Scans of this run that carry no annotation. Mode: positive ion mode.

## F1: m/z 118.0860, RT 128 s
MODERATE [10-40%]: 86.303 | INTENSE [above 40% of base peak]: 118.088

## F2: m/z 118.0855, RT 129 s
FAINT [below 10%]: 118.238 | MODERATE [10-40%]: 117.061 | INTENSE [above 40% of base peak]: 118.086

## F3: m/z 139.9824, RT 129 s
MODERATE [10-40%]: 80.945	84.960	95.051	97.957	98.953	116.969	121.059	122.969	134.980 | INTENSE [above 40% of base peak]: 139.980

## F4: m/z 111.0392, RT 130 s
MODERATE [10-40%]: 100.075 | INTENSE [above 40% of base peak]: 87.007	88.024	96.011	97.028	98.002	99.012

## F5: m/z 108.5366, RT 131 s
FAINT [below 10%]: 97.519	99.662 | MODERATE [10-40%]: 81.520	87.008	89.504	96.013	97.028 | INTENSE [above 40% of base peak]: 98.513

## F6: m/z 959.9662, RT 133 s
MODERATE [10-40%]: 83.018	158.089	300.174	454.008	703.398	722.780	842.040	869.747	914.715 | INTENSE [above 40% of base peak]: 959.963

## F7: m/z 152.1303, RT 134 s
FAINT [below 10%]: 125.890	139.136 | MODERATE [10-40%]: 96.050	152.127 | INTENSE [above 40% of base peak]: 112.019	117.090	134.009	135.100

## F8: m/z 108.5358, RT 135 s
FAINT [below 10%]: 98.666 | MODERATE [10-40%]: 96.003	97.515	98.544	98.704 | INTENSE [above 40% of base peak]: 90.950	95.016	98.514

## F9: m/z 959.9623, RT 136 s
INTENSE [above 40% of base peak]: 341.072	598.096	609.188	663.006	735.023	864.952	878.475	894.475	951.048	959.969

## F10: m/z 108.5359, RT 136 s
MODERATE [10-40%]: 87.003	97.514 | INTENSE [above 40% of base peak]: 98.511

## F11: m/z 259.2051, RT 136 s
MODERATE [10-40%]: 85.100	147.115	162.133	175.115	198.122	202.008	215.034	219.055 | INTENSE [above 40% of base peak]: 201.187	259.208

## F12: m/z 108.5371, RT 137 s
MODERATE [10-40%]: 86.006	87.005	89.504	96.500	97.517	98.672 | INTENSE [above 40% of base peak]: 98.512

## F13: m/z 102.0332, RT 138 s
MODERATE [10-40%]: 79.017	84.959	85.030	97.030	97.042 | INTENSE [above 40% of base peak]: 88.020

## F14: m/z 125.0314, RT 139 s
INTENSE [above 40% of base peak]: 106.945

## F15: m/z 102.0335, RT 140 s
MODERATE [10-40%]: 79.016	89.021	97.126 | INTENSE [above 40% of base peak]: 88.022	97.026	99.022

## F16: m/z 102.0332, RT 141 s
MODERATE [10-40%]: 93.076 | INTENSE [above 40% of base peak]: 79.017	84.959	88.023	93.961	97.028	100.032

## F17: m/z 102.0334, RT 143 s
FAINT [below 10%]: 79.056 | MODERATE [10-40%]: 100.034 | INTENSE [above 40% of base peak]: 79.019	88.023	97.029

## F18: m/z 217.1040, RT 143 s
MODERATE [10-40%]: 131.975	147.086	159.085	162.014	174.956	176.912	191.064	194.995	199.995 | INTENSE [above 40% of base peak]: 217.100

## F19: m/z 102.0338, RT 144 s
MODERATE [10-40%]: 84.960	96.098	97.030	100.034 | INTENSE [above 40% of base peak]: 79.018	88.024

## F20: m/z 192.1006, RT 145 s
FAINT [below 10%]: 145.003 | MODERATE [10-40%]: 97.990	152.969	165.057	168.975	169.964 | INTENSE [above 40% of base peak]: 99.079	146.977	192.101

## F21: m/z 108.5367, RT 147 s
INTENSE [above 40% of base peak]: 87.001	90.950	96.011	98.008

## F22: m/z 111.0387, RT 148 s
MODERATE [10-40%]: 100.016 | INTENSE [above 40% of base peak]: 79.016	87.005	88.025	97.036	99.016	105.015

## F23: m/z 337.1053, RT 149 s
MODERATE [10-40%]: 157.080	262.872	273.100	277.096	292.198	317.157	319.296	326.993 | INTENSE [above 40% of base peak]: 311.981	337.107

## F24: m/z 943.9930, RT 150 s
MODERATE [10-40%]: 412.942	508.922	533.870	567.711	584.055	827.091	918.633	940.946 | INTENSE [above 40% of base peak]: 344.994	943.993

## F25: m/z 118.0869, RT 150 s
FAINT [below 10%]: 105.026 | INTENSE [above 40% of base peak]: 118.086

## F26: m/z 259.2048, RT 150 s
MODERATE [10-40%]: 77.078	86.104	182.055	207.100 | INTENSE [above 40% of base peak]: 81.070	97.099	150.059	175.114	217.951	259.208

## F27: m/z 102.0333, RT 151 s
MODERATE [10-40%]: 84.959 | INTENSE [above 40% of base peak]: 79.023	88.023	88.084	97.027

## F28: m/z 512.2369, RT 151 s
MODERATE [10-40%]: 134.092	225.108	433.290 | INTENSE [above 40% of base peak]: 89.062	133.087	238.961	323.219	366.069	432.286	432.380

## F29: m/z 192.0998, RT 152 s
MODERATE [10-40%]: 123.981	159.007	175.933 | INTENSE [above 40% of base peak]: 132.989	133.967	134.057	168.939	175.145	175.169	192.103

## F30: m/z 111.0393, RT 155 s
FAINT [below 10%]: 77.996	106.137	106.919 | MODERATE [10-40%]: 96.011 | INTENSE [above 40% of base peak]: 79.016	87.007	99.012	109.019

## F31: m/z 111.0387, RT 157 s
MODERATE [10-40%]: 79.014	88.024	97.026	99.015 | INTENSE [above 40% of base peak]: 87.005	90.008

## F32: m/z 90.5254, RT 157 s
INTENSE [above 40% of base peak]: 88.024	90.528

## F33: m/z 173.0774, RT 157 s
MODERATE [10-40%]: 158.118 | INTENSE [above 40% of base peak]: 87.046	130.968	132.003	149.937	150.013	155.110	157.100	173.075

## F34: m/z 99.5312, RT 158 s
MODERATE [10-40%]: 89.505 | INTENSE [above 40% of base peak]: 81.523	88.026	99.530

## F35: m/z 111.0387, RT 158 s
MODERATE [10-40%]: 91.977 | INTENSE [above 40% of base peak]: 87.001	88.022	96.011	97.032	99.013

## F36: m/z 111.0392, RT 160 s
MODERATE [10-40%]: 102.064 | INTENSE [above 40% of base peak]: 88.023	95.031	96.011	97.025	99.013	108.015	109.032

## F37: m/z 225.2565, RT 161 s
MODERATE [10-40%]: 141.960	153.126 | INTENSE [above 40% of base peak]: 113.132	114.958	155.068	159.965	165.057	184.980	200.975	209.155

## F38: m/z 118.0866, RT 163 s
FAINT [below 10%]: 117.054	118.126 | MODERATE [10-40%]: 116.965	117.966 | INTENSE [above 40% of base peak]: 118.086

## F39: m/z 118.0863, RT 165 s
FAINT [below 10%]: 106.660 | INTENSE [above 40% of base peak]: 118.086

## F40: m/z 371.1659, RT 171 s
MODERATE [10-40%]: 197.043	344.211	356.971 | INTENSE [above 40% of base peak]: 147.064	197.079	201.001	215.063	221.138	235.043	361.047

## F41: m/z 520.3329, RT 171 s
MODERATE [10-40%]: 191.056 | INTENSE [above 40% of base peak]: 89.075	117.089	419.949	470.281	472.750	490.150	503.302	504.316	520.338

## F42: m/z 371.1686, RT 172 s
MODERATE [10-40%]: 97.105	155.093	157.089	198.089	210.110	309.056	335.351	359.161	359.247 | INTENSE [above 40% of base peak]: 197.079

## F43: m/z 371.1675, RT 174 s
MODERATE [10-40%]: 141.127	157.075	232.136	243.050	304.186	311.069	325.001	329.089	343.223 | INTENSE [above 40% of base peak]: 197.079

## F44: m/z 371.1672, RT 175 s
MODERATE [10-40%]: 133.984	197.032	198.078	244.926	245.097	263.152	315.153	348.154	369.290 | INTENSE [above 40% of base peak]: 197.079

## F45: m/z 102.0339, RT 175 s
MODERATE [10-40%]: 91.024	96.970	100.034 | INTENSE [above 40% of base peak]: 79.017	88.025	97.028

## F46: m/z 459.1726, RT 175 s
MODERATE [10-40%]: 166.117	365.898	396.123	410.158	413.234	413.664	431.260 | INTENSE [above 40% of base peak]: 359.711	362.190	362.695

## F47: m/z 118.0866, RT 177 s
FAINT [below 10%]: 95.107 | MODERATE [10-40%]: 112.980 | INTENSE [above 40% of base peak]: 118.085

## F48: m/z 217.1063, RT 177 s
MODERATE [10-40%]: 129.073	141.964	157.080	158.964	174.092	200.003 | INTENSE [above 40% of base peak]: 217.107

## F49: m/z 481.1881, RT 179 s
MODERATE [10-40%]: 373.209	382.224	382.730	384.705	385.203 | INTENSE [above 40% of base peak]: 381.728	384.203	432.167	435.174	435.670

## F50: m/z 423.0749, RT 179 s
MODERATE [10-40%]: 160.988	173.188	179.003	197.008	215.021	268.103	284.841	337.057	423.078 | INTENSE [above 40% of base peak]: 319.048

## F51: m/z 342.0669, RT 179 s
MODERATE [10-40%]: 116.999	157.088	179.003	197.011	215.019	238.040	256.056	320.045 | INTENSE [above 40% of base peak]: 105.034	319.047

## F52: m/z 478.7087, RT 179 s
MODERATE [10-40%]: 188.103	309.199	373.209	432.710 | INTENSE [above 40% of base peak]: 379.249	381.198	381.723	384.206	384.703	429.689

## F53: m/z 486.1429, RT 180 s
MODERATE [10-40%]: 247.969	337.142	401.007	438.161	438.678	439.165	483.142 | INTENSE [above 40% of base peak]: 435.171	435.672	486.144

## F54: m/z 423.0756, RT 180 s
MODERATE [10-40%]: 197.009	197.039	215.021	320.050	337.061 | INTENSE [above 40% of base peak]: 160.991	179.001	301.037	319.047	423.076

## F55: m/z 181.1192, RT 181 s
MODERATE [10-40%]: 114.935	115.979	120.980	139.040	141.127	141.960	160.999	165.088 | INTENSE [above 40% of base peak]: 105.031	181.121

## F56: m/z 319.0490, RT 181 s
MODERATE [10-40%]: 160.016	192.852	211.145	215.024	278.043	284.026 | INTENSE [above 40% of base peak]: 160.991	179.003	197.012	319.049

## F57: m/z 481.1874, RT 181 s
INTENSE [above 40% of base peak]: 133.087	257.047	315.121	381.729	392.740	394.758	395.220	435.177	436.673	442.232

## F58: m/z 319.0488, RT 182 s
MODERATE [10-40%]: 165.994	179.010	211.079	282.119 | INTENSE [above 40% of base peak]: 124.052	160.991	215.027	225.087	247.099	319.046

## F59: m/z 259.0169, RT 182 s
INTENSE [above 40% of base peak]: 133.104	175.116	176.112	176.984	179.002	197.015	200.994	212.985	217.990	236.004

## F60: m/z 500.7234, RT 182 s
MODERATE [10-40%]: 133.087	157.075	177.111	395.218	401.257	403.738	404.242	454.680 | INTENSE [above 40% of base peak]: 406.218	406.716

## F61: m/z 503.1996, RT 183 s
MODERATE [10-40%]: 251.081	392.686	404.729	437.974	457.186	487.271 | INTENSE [above 40% of base peak]: 403.734	406.213	406.718	457.687

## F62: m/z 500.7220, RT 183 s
MODERATE [10-40%]: 174.073	188.106	224.008	403.203	404.243	451.700	453.731 | INTENSE [above 40% of base peak]: 403.743	406.216	406.715

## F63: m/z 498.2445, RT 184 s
MODERATE [10-40%]: 147.050	210.118	275.045	392.745	472.897 | INTENSE [above 40% of base peak]: 133.084	395.216	401.261	403.744	452.195

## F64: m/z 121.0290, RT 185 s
FAINT [below 10%]: 78.886	84.957	85.964	88.024	93.035	97.030	99.912	102.014	115.033 | INTENSE [above 40% of base peak]: 121.028

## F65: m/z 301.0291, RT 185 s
MODERATE [10-40%]: 167.104	190.137	199.021	199.041	224.038	245.044	257.043	263.052	275.045 | INTENSE [above 40% of base peak]: 301.029

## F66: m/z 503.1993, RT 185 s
INTENSE [above 40% of base peak]: 177.114	283.942	301.037	380.053	406.220	414.758	415.255	424.277	425.762	457.334

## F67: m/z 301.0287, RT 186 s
FAINT [below 10%]: 181.010	227.028	245.037	249.073	261.028	276.056	279.045 | MODERATE [10-40%]: 199.017	275.049 | INTENSE [above 40% of base peak]: 301.028

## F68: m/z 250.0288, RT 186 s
MODERATE [10-40%]: 139.042	165.006	179.953	183.023	199.013	209.005	228.010	228.987 | INTENSE [above 40% of base peak]: 210.967	227.013

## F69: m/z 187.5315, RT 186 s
MODERATE [10-40%]: 128.964	141.085	167.079 | INTENSE [above 40% of base peak]: 92.007	105.040	121.028	139.041	169.959	176.024	185.024

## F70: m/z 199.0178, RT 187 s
MODERATE [10-40%]: 173.039	181.029	185.028	188.056	194.035	194.995 | INTENSE [above 40% of base peak]: 121.028	176.026	181.006	199.017

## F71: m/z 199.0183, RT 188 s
MODERATE [10-40%]: 112.008	125.001	158.957	176.015	177.969	181.008	185.031 | INTENSE [above 40% of base peak]: 167.081	195.001	199.020

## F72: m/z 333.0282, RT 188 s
INTENSE [above 40% of base peak]: 105.030	107.071	137.134	149.057	155.103	157.093	176.988	231.022	273.182	331.204

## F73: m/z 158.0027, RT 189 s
MODERATE [10-40%]: 133.012 | INTENSE [above 40% of base peak]: 104.964	116.975	125.001	134.059	158.006

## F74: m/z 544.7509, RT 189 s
MODERATE [10-40%]: 182.055	451.235 | INTENSE [above 40% of base peak]: 144.074	201.048	277.091	445.788	447.762	450.242	450.744	498.204

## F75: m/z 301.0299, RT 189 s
INTENSE [above 40% of base peak]: 209.113	236.178	241.002	241.064	254.913	257.041	258.960	273.067	277.000	299.112

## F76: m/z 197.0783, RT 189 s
MODERATE [10-40%]: 105.030	125.008	163.071	165.052	170.042	174.000	175.092	179.089	181.016 | INTENSE [above 40% of base peak]: 197.079

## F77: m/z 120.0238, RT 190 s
MODERATE [10-40%]: 84.957	88.998	93.071	97.005	102.011	102.968	104.056	115.018 | INTENSE [above 40% of base peak]: 120.023

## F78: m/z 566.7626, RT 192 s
MODERATE [10-40%]: 188.099	232.129	470.277	470.785	516.283	520.221 | INTENSE [above 40% of base peak]: 467.300	467.799	469.774	472.256

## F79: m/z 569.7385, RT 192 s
MODERATE [10-40%]: 461.266	469.772	470.280	470.770	520.205	520.717	523.724 | INTENSE [above 40% of base peak]: 472.255	472.760	523.224

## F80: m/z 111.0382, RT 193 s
INTENSE [above 40% of base peak]: 78.003	82.016	90.948	96.012	97.028	100.008	108.015	111.038

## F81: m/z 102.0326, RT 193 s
MODERATE [10-40%]: 91.026 | INTENSE [above 40% of base peak]: 79.026	88.023	97.028	100.034

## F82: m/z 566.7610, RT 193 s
MODERATE [10-40%]: 188.105	351.206	516.295 | INTENSE [above 40% of base peak]: 467.301	469.778	470.284	472.254	472.760	489.818	520.217

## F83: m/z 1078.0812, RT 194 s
FAINT [below 10%]: 596.210 | MODERATE [10-40%]: 137.029	157.175	159.065	183.092	443.449	525.907	657.178	702.707 | INTENSE [above 40% of base peak]: 157.084

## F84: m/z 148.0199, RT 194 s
FAINT [below 10%]: 114.096 | MODERATE [10-40%]: 121.032	130.032	131.009 | INTENSE [above 40% of base peak]: 105.037	114.041	130.007	148.020

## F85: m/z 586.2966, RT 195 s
MODERATE [10-40%]: 133.084	166.086	492.296	503.336	529.318	540.252	546.757 | INTENSE [above 40% of base peak]: 177.112	489.313	491.791

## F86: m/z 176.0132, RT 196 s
MODERATE [10-40%]: 121.039	125.000	152.997	158.956	159.007	159.966 | INTENSE [above 40% of base peak]: 106.992	116.982	158.004	176.013

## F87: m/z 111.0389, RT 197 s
MODERATE [10-40%]: 87.502	89.023	89.421	89.739	90.173	108.536 | INTENSE [above 40% of base peak]: 88.027	98.511	99.535

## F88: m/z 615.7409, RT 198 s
MODERATE [10-40%]: 320.046	404.315	533.322	536.266	538.270	564.233 | INTENSE [above 40% of base peak]: 516.287	516.786	517.294	567.251

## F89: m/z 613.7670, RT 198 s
MODERATE [10-40%]: 332.180	514.310 | INTENSE [above 40% of base peak]: 166.090	513.806	516.284	516.785	517.289	564.238	564.747	567.249

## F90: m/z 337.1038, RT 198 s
MODERATE [10-40%]: 160.994	242.159	310.004	335.180 | INTENSE [above 40% of base peak]: 151.094	177.940	276.161	309.137	319.280	337.107

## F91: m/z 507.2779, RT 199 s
INTENSE [above 40% of base peak]: 90.061	102.066	144.073	297.092	409.250	439.923	453.245	459.803	461.263	474.221

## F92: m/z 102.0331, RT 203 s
FAINT [below 10%]: 79.053 | MODERATE [10-40%]: 78.994	79.086 | INTENSE [above 40% of base peak]: 79.017	88.023	91.028	97.030	100.031

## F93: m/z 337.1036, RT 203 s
MODERATE [10-40%]: 157.090	219.085	261.259	276.929	277.162	296.903	297.044 | INTENSE [above 40% of base peak]: 151.101	319.306	337.106

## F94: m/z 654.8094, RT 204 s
INTENSE [above 40% of base peak]: 89.059	177.116	243.165	286.164	547.841	557.834	560.308	566.333	577.888	599.306

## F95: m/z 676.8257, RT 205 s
MODERATE [10-40%]: 197.105	617.746 | INTENSE [above 40% of base peak]: 577.876	578.366	579.846	580.340	582.332	582.815	627.814	630.291

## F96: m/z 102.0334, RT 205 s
MODERATE [10-40%]: 79.017	84.968 | INTENSE [above 40% of base peak]: 88.025	97.030

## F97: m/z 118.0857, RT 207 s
MODERATE [10-40%]: 111.733 | INTENSE [above 40% of base peak]: 118.087

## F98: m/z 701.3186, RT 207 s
MODERATE [10-40%]: 176.065	333.914	371.008	621.394	641.821	655.806	656.325 | INTENSE [above 40% of base peak]: 89.064	601.863	604.333

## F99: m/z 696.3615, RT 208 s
INTENSE [above 40% of base peak]: 133.087	210.112	595.225	599.384	601.858	613.887	642.350	644.801	648.370	666.245

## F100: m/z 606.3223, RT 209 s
INTENSE [above 40% of base peak]: 133.086	179.031	188.103	221.132	298.193	547.538	555.344	557.824	558.323	560.313

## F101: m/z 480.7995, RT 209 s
INTENSE [above 40% of base peak]: 147.062	159.002	177.117	199.122	297.228	418.926	421.918	423.185	441.325	479.186

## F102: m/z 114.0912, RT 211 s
INTENSE [above 40% of base peak]: 114.090

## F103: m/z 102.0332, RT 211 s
MODERATE [10-40%]: 85.028	88.095	97.027	99.131	100.032 | INTENSE [above 40% of base peak]: 79.015	88.023	91.028

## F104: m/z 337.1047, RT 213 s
MODERATE [10-40%]: 207.822	236.876	332.220	333.144 | INTENSE [above 40% of base peak]: 245.897	261.108	268.119	320.875	335.219	337.105

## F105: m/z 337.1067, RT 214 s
MODERATE [10-40%]: 157.085	256.044	296.168	297.994	304.057	312.968	314.148	335.248 | INTENSE [above 40% of base peak]: 320.053	337.105

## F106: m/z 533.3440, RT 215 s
INTENSE [above 40% of base peak]: 133.085	189.049	276.150	394.193	423.173	452.521	469.259	483.789	503.227	507.779

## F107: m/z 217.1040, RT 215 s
MODERATE [10-40%]: 74.898	141.000	157.083	178.054	183.103	195.067	196.985	199.979	200.131 | INTENSE [above 40% of base peak]: 217.106

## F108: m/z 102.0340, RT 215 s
MODERATE [10-40%]: 79.019	79.958	92.025 | INTENSE [above 40% of base peak]: 88.022

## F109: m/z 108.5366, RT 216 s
MODERATE [10-40%]: 99.151 | INTENSE [above 40% of base peak]: 95.014	96.012	98.016	98.510

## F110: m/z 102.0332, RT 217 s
MODERATE [10-40%]: 90.891	98.032 | INTENSE [above 40% of base peak]: 79.017	88.020	91.028	97.031

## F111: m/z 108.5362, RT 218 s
INTENSE [above 40% of base peak]: 88.024	90.946	96.008	104.038

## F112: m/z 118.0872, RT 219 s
FAINT [below 10%]: 118.178	118.435 | INTENSE [above 40% of base peak]: 118.085

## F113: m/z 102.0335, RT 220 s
MODERATE [10-40%]: 84.958	91.028	98.020 | INTENSE [above 40% of base peak]: 79.018	88.024	97.029

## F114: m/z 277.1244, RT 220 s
MODERATE [10-40%]: 157.085	161.019	217.129	254.035 | INTENSE [above 40% of base peak]: 86.953	89.062	147.129	157.050	191.069	256.047

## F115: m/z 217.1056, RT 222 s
MODERATE [10-40%]: 159.014	170.948	176.997	190.985	194.947	195.990	207.962	209.068 | INTENSE [above 40% of base peak]: 157.090	217.107

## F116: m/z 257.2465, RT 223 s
INTENSE [above 40% of base peak]: 81.073	106.047	156.863	175.109	219.055	219.939	233.157	238.036	239.145	242.192

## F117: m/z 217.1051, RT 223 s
MODERATE [10-40%]: 87.044	91.055	130.175	147.081	151.943	181.091	209.070	212.210 | INTENSE [above 40% of base peak]: 217.103

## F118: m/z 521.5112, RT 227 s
INTENSE [above 40% of base peak]: 133.016	225.170	274.014	337.100	337.180	339.217	403.004	462.134	498.490	507.500

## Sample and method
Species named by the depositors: Homo sapiens
MS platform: maXis
Study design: Personal beauty products brought in by volunteers were analysed by LC-MS/MS to catalogue ingredients that later appear on skin. The products were sampled before the study (T0) and when volunteers returned to their normal routine (weeks 7-9). Each run is one product from one volunteer.
Run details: method: UPLC-Q-TOF maXis positive mode; material: personal beauty product
Project: Personal Beauty products used during T0 and T7-T9
